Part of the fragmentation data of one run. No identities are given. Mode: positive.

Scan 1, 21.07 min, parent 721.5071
184.1119 = 1.00, 597.6003 = 0.39
694.7249 = 0.35, 185.1049 = 0.28
575.5786 = 0.17, 186.1429 = 0.16
320.2346 = 0.13, 263.2415 = 0.12
580.5349 = 0.12, 465.3588 = 0.11
704.6004 = 0.11, 403.1830 = 0.09
473.2803 = 0.08, 318.9758 = 0.08
591.3485 = 0.08, 577.5023 = 0.07
703.5449 = 0.07, 523.6100 = 0.07
480.4308 = 0.06, 596.6127 = 0.06
464.2446 = 0.04, 283.1801 = 0.04

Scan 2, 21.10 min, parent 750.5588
184.0739 = 1.00, 185.0773 = 0.25
146.9823 = 0.12, 186.0784 = 0.09
626.5250 = 0.05, 387.2910 = 0.04

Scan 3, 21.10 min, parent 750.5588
625.6207 = 1.00, 184.0421 = 0.79
626.6309 = 0.59, 185.1122 = 0.15
390.4195 = 0.14, 663.5762 = 0.14
364.3442 = 0.13, 392.3222 = 0.12
707.6563 = 0.10, 732.6909 = 0.09
387.3668 = 0.07, 706.7125 = 0.06
651.6923 = 0.05, 609.6240 = 0.05

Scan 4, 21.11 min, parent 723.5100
664.6458 = 1.00, 599.6432 = 0.63
663.4243 = 0.49, 705.6035 = 0.36
706.6418 = 0.25, 598.7266 = 0.23
625.7469 = 0.23, 184.0664 = 0.11
665.6094 = 0.10, 576.6721 = 0.10
704.7527 = 0.09, 607.4445 = 0.09
185.1615 = 0.07, 583.1853 = 0.06
608.6102 = 0.06, 679.5844 = 0.06
680.5875 = 0.06, 609.4475 = 0.06
603.6778 = 0.05, 283.2977 = 0.05
606.3283 = 0.05, 395.4021 = 0.05

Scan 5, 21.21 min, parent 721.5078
184.0738 = 1.00, 185.0777 = 0.28
186.0784 = 0.15

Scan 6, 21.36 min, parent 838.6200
184.0451 = 1.00, 778.5572 = 0.21
185.0282 = 0.15, 779.5930 = 0.13
777.6166 = 0.05, 186.1462 = 0.04

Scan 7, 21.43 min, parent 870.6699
184.0738 = 1.00, 308.0075 = 0.14
490.3582 = 0.07, 687.5767 = 0.05
125.0001 = 0.05, 811.5616 = 0.05
225.9771 = 0.05, 305.7693 = 0.05
722.6398 = 0.04, 563.5208 = 0.04
148.1371 = 0.04, 480.5884 = 0.04
237.2497 = 0.04

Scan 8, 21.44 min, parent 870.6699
812.7206 = 1.00, 811.6611 = 0.27
490.4280 = 0.14, 810.6682 = 0.08

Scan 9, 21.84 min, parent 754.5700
393.3218 = 1.00, 392.3497 = 0.65
394.3146 = 0.52, 736.6474 = 0.43
362.3007 = 0.26, 361.2477 = 0.17
363.3145 = 0.14, 735.6445 = 0.13
754.5735 = 0.06

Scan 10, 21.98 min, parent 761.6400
184.0471 = 1.00, 185.1072 = 0.29
743.7466 = 0.19, 186.0481 = 0.10
742.7878 = 0.04

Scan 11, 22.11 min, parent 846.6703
184.0740 = 1.00, 787.5679 = 0.13
146.9819 = 0.10, 663.5787 = 0.09
641.5850 = 0.08, 159.8555 = 0.05
262.9732 = 0.05, 355.0146 = 0.05
623.4575 = 0.05, 93.8647 = 0.04
598.2474 = 0.04, 125.0707 = 0.04
398.9458 = 0.04

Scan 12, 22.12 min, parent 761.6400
184.0658 = 1.00, 185.0663 = 0.24
743.7383 = 0.15, 186.0374 = 0.08
742.6937 = 0.05

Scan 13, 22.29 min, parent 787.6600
184.0867 = 1.00, 185.0475 = 0.21
769.7540 = 0.15, 768.7710 = 0.08
186.0984 = 0.06

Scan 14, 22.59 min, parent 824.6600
184.0529 = 1.00, 764.6890 = 0.53
765.6348 = 0.49, 763.6880 = 0.07
641.6246 = 0.05

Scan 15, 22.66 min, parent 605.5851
588.6546 = 1.00, 570.6239 = 0.72
299.2648 = 0.67, 346.3752 = 0.54
587.7954 = 0.08, 569.7061 = 0.05

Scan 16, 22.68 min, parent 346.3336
272.2757 = 1.00, 254.2968 = 0.50
135.1005 = 0.23, 121.1036 = 0.19
149.1343 = 0.14, 81.0904 = 0.11
95.0750 = 0.10, 97.1023 = 0.09
253.2725 = 0.09, 172.2245 = 0.08
158.1973 = 0.07, 328.3669 = 0.07
163.1733 = 0.06, 83.0704 = 0.06
98.1130 = 0.06, 136.1627 = 0.05
290.3415 = 0.05, 93.1115 = 0.05
109.1345 = 0.05, 96.1200 = 0.04

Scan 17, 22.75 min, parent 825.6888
184.0522 = 1.00, 766.6795 = 0.26
807.7817 = 0.23, 765.6699 = 0.14

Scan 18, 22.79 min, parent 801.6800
184.1262 = 1.00, 782.7819 = 0.17
185.0749 = 0.16, 783.7682 = 0.08

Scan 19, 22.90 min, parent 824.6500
824.6612 = 1.00, 184.0738 = 0.13

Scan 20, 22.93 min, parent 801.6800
184.1008 = 1.00, 185.0641 = 0.15
782.7822 = 0.12, 783.7823 = 0.06

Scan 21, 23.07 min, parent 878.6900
184.0648 = 1.00, 878.6937 = 0.18
185.0257 = 0.18, 819.6998 = 0.09
818.6672 = 0.08, 695.7120 = 0.07
869.0930 = 0.06, 640.4150 = 0.05
639.3665 = 0.05, 694.7067 = 0.04

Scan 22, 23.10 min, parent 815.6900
184.0530 = 1.00, 185.0720 = 0.25
797.7781 = 0.25, 186.0590 = 0.08
796.7533 = 0.06

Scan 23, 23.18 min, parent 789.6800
184.1030 = 1.00, 770.7960 = 0.18
185.0336 = 0.16, 771.8074 = 0.07

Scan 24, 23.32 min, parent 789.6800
184.0547 = 1.00, 185.0636 = 0.19
770.8021 = 0.16, 771.7961 = 0.10

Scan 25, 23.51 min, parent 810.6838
184.0739 = 1.00, 626.5857 = 0.71
627.5903 = 0.69, 751.5829 = 0.24
750.5775 = 0.21, 146.9823 = 0.21
264.2689 = 0.06

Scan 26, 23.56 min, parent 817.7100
184.0653 = 1.00, 185.0627 = 0.29
799.7498 = 0.18, 186.0989 = 0.09
774.6777 = 0.05

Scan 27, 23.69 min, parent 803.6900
184.0624 = 1.00, 784.7356 = 0.18
185.0256 = 0.17, 785.7462 = 0.08

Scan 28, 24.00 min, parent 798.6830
184.0739 = 1.00, 264.2693 = 0.24
185.0766 = 0.07, 125.0000 = 0.05

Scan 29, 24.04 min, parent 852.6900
184.0432 = 1.00, 792.6473 = 0.29
793.6560 = 0.16

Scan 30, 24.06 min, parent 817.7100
184.0123 = 1.00, 817.7102 = 0.41
799.7812 = 0.31, 693.6755 = 0.30
185.0173 = 0.28, 671.6649 = 0.16
186.0322 = 0.12, 799.0226 = 0.06
757.5871 = 0.04

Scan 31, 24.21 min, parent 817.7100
184.0912 = 1.00, 185.0537 = 0.28
799.7828 = 0.26, 186.0853 = 0.10

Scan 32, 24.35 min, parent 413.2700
301.1712 = 1.00, 313.1302 = 0.19
395.2809 = 0.17, 353.2295 = 0.06
171.1054 = 0.05, 283.1533 = 0.04

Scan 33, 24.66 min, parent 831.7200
184.0479 = 1.00, 185.0463 = 0.20
813.8261 = 0.19, 813.0994 = 0.06
186.0679 = 0.04

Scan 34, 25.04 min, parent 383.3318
383.3307 = 1.00, 365.2714 = 0.26
327.0980 = 0.08, 323.1346 = 0.07
295.0917 = 0.05, 253.0963 = 0.04
247.2704 = 0.04, 239.2072 = 0.02
163.1552 = 0.02, 157.0481 = 0.02
309.2064 = 0.02, 337.3129 = 0.02
137.1186 = 0.02, 123.0575 = 0.02
211.2120 = 0.02, 225.1651 = 0.02
209.1392 = 0.02, 311.1998 = 0.02
347.2489 = 0.02, 355.4103 = 0.01
95.0969 = 0.01, 251.1737 = 0.01

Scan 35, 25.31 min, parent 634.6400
265.2727 = 1.00, 264.2694 = 0.78
266.2789 = 0.26, 283.2835 = 0.24
282.2801 = 0.19, 616.6399 = 0.18
253.2730 = 0.12, 252.2696 = 0.11
368.3900 = 0.10, 284.2864 = 0.06
634.6469 = 0.05

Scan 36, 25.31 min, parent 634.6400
616.6978 = 1.00, 615.7437 = 0.89
264.3202 = 0.52, 265.3087 = 0.52
266.2907 = 0.19, 603.7204 = 0.12
604.7372 = 0.11, 282.3251 = 0.07
283.3189 = 0.06, 369.4496 = 0.06
368.4453 = 0.05

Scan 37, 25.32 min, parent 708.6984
650.6448 = 1.00, 690.5617 = 0.82
632.7244 = 0.45, 663.4303 = 0.37
691.5541 = 0.36, 648.3827 = 0.15
672.6156 = 0.09, 649.3071 = 0.09
323.3564 = 0.09, 435.3403 = 0.06
673.5106 = 0.06, 681.7419 = 0.06
581.5365 = 0.05, 551.5165 = 0.05
523.5100 = 0.05, 631.1439 = 0.05
411.4042 = 0.05, 652.5237 = 0.05
580.6168 = 0.05, 463.2960 = 0.04
620.6724 = 0.04, 664.5803 = 0.04

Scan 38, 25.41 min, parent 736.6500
439.4431 = 1.00, 575.6221 = 0.65
463.4747 = 0.61, 437.4918 = 0.37
491.4888 = 0.32, 519.5347 = 0.29
547.5770 = 0.28, 719.7308 = 0.24
549.5476 = 0.21, 465.4567 = 0.20
603.6612 = 0.12, 521.5371 = 0.09
701.6627 = 0.06, 493.5208 = 0.05
718.9071 = 0.04, 263.3102 = 0.04

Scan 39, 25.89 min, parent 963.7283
655.6010 = 1.00, 291.2573 = 0.24
945.9318 = 0.22, 347.3155 = 0.16

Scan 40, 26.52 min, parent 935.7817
917.8840 = 1.00, 875.8015 = 0.96
899.7949 = 0.80, 311.3481 = 0.65
918.8923 = 0.60, 874.8787 = 0.47
917.0818 = 0.42, 627.5125 = 0.37
850.8266 = 0.35, 283.2531 = 0.30
631.2422 = 0.26, 601.5834 = 0.22
655.6122 = 0.21, 877.8043 = 0.20
592.6458 = 0.19, 653.6144 = 0.19
624.6902 = 0.17, 850.1332 = 0.15
663.6967 = 0.15, 312.2756 = 0.15
633.3579 = 0.14, 900.9843 = 0.14

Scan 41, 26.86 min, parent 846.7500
829.7859 = 1.00, 549.5237 = 0.20
550.5577 = 0.19, 551.5446 = 0.19
601.5544 = 0.16, 573.5280 = 0.14
548.5287 = 0.14, 811.7947 = 0.13
575.5482 = 0.13, 574.5441 = 0.12
600.5620 = 0.11, 547.5058 = 0.11
828.9846 = 0.10, 572.5305 = 0.10
546.5014 = 0.05, 576.5172 = 0.04

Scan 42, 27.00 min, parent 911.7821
291.2315 = 1.00, 497.9693 = 0.21
894.6655 = 0.21, 612.0137 = 0.21
488.9666 = 0.21, 125.1324 = 0.20
154.0722 = 0.20, 102.0325 = 0.19

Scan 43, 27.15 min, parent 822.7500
522.5307 = 1.00, 551.5495 = 1.00
549.5518 = 0.97, 523.5436 = 0.94
550.5521 = 0.88, 805.8137 = 0.60
548.5785 = 0.58, 577.5757 = 0.57
576.5759 = 0.37, 521.5089 = 0.32
579.5831 = 0.20, 605.6067 = 0.19
578.5965 = 0.18, 547.5447 = 0.15
604.6146 = 0.14, 575.6234 = 0.09
524.5070 = 0.07, 525.5165 = 0.06
804.8893 = 0.05

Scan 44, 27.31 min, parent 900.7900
883.9221 = 1.00, 883.0041 = 0.88
602.6363 = 0.54, 600.6461 = 0.43
601.6585 = 0.43, 603.6165 = 0.29
599.6441 = 0.16, 865.8886 = 0.07
604.6434 = 0.05, 864.9094 = 0.05

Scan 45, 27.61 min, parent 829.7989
570.5488 = 1.00, 523.4738 = 0.49
225.2216 = 0.12, 95.0856 = 0.06
109.1013 = 0.05, 272.2976 = 0.04

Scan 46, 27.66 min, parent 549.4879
549.4805 = 1.00, 237.2164 = 0.13
265.2150 = 0.10, 239.2227 = 0.07
211.1941 = 0.05, 219.2132 = 0.03
313.2698 = 0.03, 135.0701 = 0.03
475.5448 = 0.03, 123.1099 = 0.03
285.2152 = 0.02, 247.2356 = 0.02
137.1441 = 0.02, 293.2613 = 0.02
149.1341 = 0.02, 121.0995 = 0.02
321.2627 = 0.02, 163.1812 = 0.01
151.1211 = 0.01, 165.1689 = 0.01
125.1490 = 0.01, 153.1912 = 0.01

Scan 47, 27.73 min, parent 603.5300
265.2863 = 1.00, 320.3201 = 0.50
546.5212 = 0.46, 319.3087 = 0.44
528.5367 = 0.39, 263.2851 = 0.33
266.2672 = 0.32, 339.3131 = 0.30
321.3181 = 0.26, 247.2912 = 0.23
529.5332 = 0.19, 340.2892 = 0.17
510.5342 = 0.15, 135.1682 = 0.15
547.5306 = 0.14, 584.5518 = 0.13
245.2896 = 0.13, 163.1998 = 0.11
337.3499 = 0.09, 338.3326 = 0.09
175.1862 = 0.07, 248.2788 = 0.07

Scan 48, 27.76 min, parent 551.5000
239.2409 = 1.00, 221.2145 = 0.11
137.1242 = 0.11, 123.1153 = 0.11
238.2914 = 0.09, 237.2415 = 0.08
151.1271 = 0.07, 314.2708 = 0.07
266.2613 = 0.06, 313.3001 = 0.06
211.2622 = 0.06, 240.2575 = 0.05
495.2221 = 0.05, 165.2162 = 0.04

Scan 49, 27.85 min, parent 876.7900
603.6053 = 1.00, 602.6121 = 0.99
859.8977 = 0.98, 577.5961 = 0.80
578.5984 = 0.72, 576.5955 = 0.63
579.5893 = 0.63, 601.6387 = 0.29
575.6231 = 0.23, 858.9099 = 0.19
841.8936 = 0.15, 604.6003 = 0.09
605.6342 = 0.08, 840.9523 = 0.04

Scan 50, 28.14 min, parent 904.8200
604.6835 = 1.00, 605.6202 = 0.76
603.7615 = 0.36, 887.9715 = 0.23
886.9649 = 0.11

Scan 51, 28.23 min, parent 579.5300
266.3001 = 1.00, 239.2922 = 0.62
240.3023 = 0.42, 247.2862 = 0.24
248.3105 = 0.22, 314.3361 = 0.22
504.4719 = 0.21, 313.3421 = 0.20
322.3432 = 0.19, 321.3430 = 0.14
121.1648 = 0.07, 522.5529 = 0.06

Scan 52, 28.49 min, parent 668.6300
283.2639 = 1.00, 311.2947 = 0.91
668.6210 = 0.59, 650.6477 = 0.10
202.8991 = 0.07, 646.5244 = 0.06
391.9464 = 0.06, 494.3326 = 0.06
550.4803 = 0.06, 91.9550 = 0.05
533.3048 = 0.05, 367.8477 = 0.05
593.9698 = 0.05, 530.2154 = 0.04
225.9963 = 0.04

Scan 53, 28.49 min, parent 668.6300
370.4005 = 1.00, 371.3821 = 0.69
311.3278 = 0.42, 283.2443 = 0.41
369.3990 = 0.39, 650.7823 = 0.30
651.6298 = 0.11

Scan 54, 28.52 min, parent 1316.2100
1298.1771 = 1.00, 1257.2064 = 0.40
1299.0367 = 0.30, 1095.5336 = 0.22
1267.3134 = 0.21, 1243.7241 = 0.21
1270.1385 = 0.19, 772.3282 = 0.17
1269.2548 = 0.16, 1275.1163 = 0.15
1208.6362 = 0.13, 1032.6498 = 0.13
769.8203 = 0.11, 1265.0643 = 0.11
795.2706 = 0.09, 869.7032 = 0.09
1280.8160 = 0.08, 725.5357 = 0.07
1263.0597 = 0.07, 1254.9854 = 0.07
922.0156 = 0.05, 1279.0715 = 0.05

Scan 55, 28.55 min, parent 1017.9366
369.3669 = 1.00, 649.6777 = 0.59
647.6806 = 0.27, 493.5132 = 0.09
565.5757 = 0.07, 729.7070 = 0.04

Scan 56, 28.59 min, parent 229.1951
147.1314 = 1.00, 201.1744 = 0.68
133.1024 = 0.63, 159.1272 = 0.56
187.1462 = 0.56, 135.1073 = 0.50
121.0658 = 0.37, 119.0671 = 0.33
145.1580 = 0.29, 107.1001 = 0.13
81.0779 = 0.12, 161.1925 = 0.10
131.0932 = 0.07, 211.1287 = 0.05

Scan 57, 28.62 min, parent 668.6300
370.3646 = 1.00, 371.3618 = 0.56
283.2545 = 0.45, 311.3236 = 0.38
369.3229 = 0.34, 668.6384 = 0.24
650.6609 = 0.17, 651.6974 = 0.08
610.4181 = 0.04

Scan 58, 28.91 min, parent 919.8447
620.6371 = 1.00, 619.6384 = 0.63
604.5936 = 0.42, 902.9874 = 0.29
632.6279 = 0.26, 592.5864 = 0.26
603.5837 = 0.22, 591.6253 = 0.17
618.6116 = 0.16, 631.6251 = 0.12
646.6398 = 0.12, 606.7059 = 0.12
605.5989 = 0.09, 617.6391 = 0.09
901.9979 = 0.07, 645.6157 = 0.07
578.5641 = 0.06, 577.5493 = 0.05
622.6859 = 0.05

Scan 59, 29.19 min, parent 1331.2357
1331.2245 = 1.00, 1313.4158 = 0.37
1312.4406 = 0.12, 898.5881 = 0.09
673.6159 = 0.09, 1285.3073 = 0.08
1177.3195 = 0.07, 1314.6345 = 0.07
680.8428 = 0.07, 1082.8475 = 0.06
1059.9716 = 0.06, 1272.3540 = 0.05
1300.9747 = 0.05, 1130.9055 = 0.05
908.0495 = 0.05, 736.8796 = 0.04
1246.4673 = 0.04, 1286.7643 = 0.04
674.7024 = 0.04, 1118.9196 = 0.04
1199.1765 = 0.04, 1197.1328 = 0.04

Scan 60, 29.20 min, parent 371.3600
244.2632 = 1.00, 260.2661 = 0.64
258.3032 = 0.63, 288.2919 = 0.52
243.2853 = 0.51, 274.2855 = 0.51
216.2335 = 0.42, 234.2807 = 0.33
230.2455 = 0.31, 259.2925 = 0.30
314.3087 = 0.27, 215.2488 = 0.27
203.2405 = 0.27, 220.2701 = 0.24
248.2987 = 0.23, 202.2332 = 0.20
229.2625 = 0.19, 233.2823 = 0.19
286.3095 = 0.18, 246.2755 = 0.18
218.2584 = 0.18, 287.3361 = 0.17

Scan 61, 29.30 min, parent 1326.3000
674.6987 = 1.00, 1296.3442 = 0.22
1267.0026 = 0.22, 673.8337 = 0.22
1298.1843 = 0.20, 675.6511 = 0.15
315.1911 = 0.14, 1269.0718 = 0.13
1237.5542 = 0.12, 1308.1328 = 0.11
895.5736 = 0.10, 1275.4043 = 0.10
1307.3171 = 0.10, 1324.0997 = 0.07
1189.4857 = 0.07, 1282.4839 = 0.06
1308.7909 = 0.06, 968.6279 = 0.06
1276.0511 = 0.05, 1043.9756 = 0.04
955.6033 = 0.04

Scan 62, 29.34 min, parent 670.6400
652.6461 = 1.00, 653.4932 = 0.46
311.3557 = 0.38, 303.2883 = 0.24
371.3873 = 0.23, 284.3399 = 0.22
369.6529 = 0.20, 610.4074 = 0.20
370.3977 = 0.19, 612.4179 = 0.13
634.7089 = 0.13, 611.4904 = 0.11
635.6043 = 0.10, 499.2281 = 0.08
397.3461 = 0.08, 583.5889 = 0.07
425.4721 = 0.07, 285.3413 = 0.07
469.3629 = 0.07, 532.5360 = 0.07
540.6795 = 0.07, 309.1669 = 0.06

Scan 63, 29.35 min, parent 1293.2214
1041.9508 = 1.00, 1276.5062 = 0.64
1275.8861 = 0.53, 1234.2440 = 0.42
1060.2397 = 0.36, 1249.6656 = 0.35
1238.9557 = 0.34, 1039.8330 = 0.28
1233.4192 = 0.27, 1082.8872 = 0.25
1042.9506 = 0.25, 1121.3186 = 0.24
1209.3956 = 0.22, 949.8929 = 0.22
1242.2341 = 0.22, 1251.0396 = 0.20
1040.9883 = 0.20, 1173.3009 = 0.20
1112.3027 = 0.19, 1113.3140 = 0.19
1081.9069 = 0.19, 1245.8070 = 0.19

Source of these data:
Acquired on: LTQ Velos ETD
Sample: run type: pooled QC; method: LC-MS/MS lipidomics positive mode
Project: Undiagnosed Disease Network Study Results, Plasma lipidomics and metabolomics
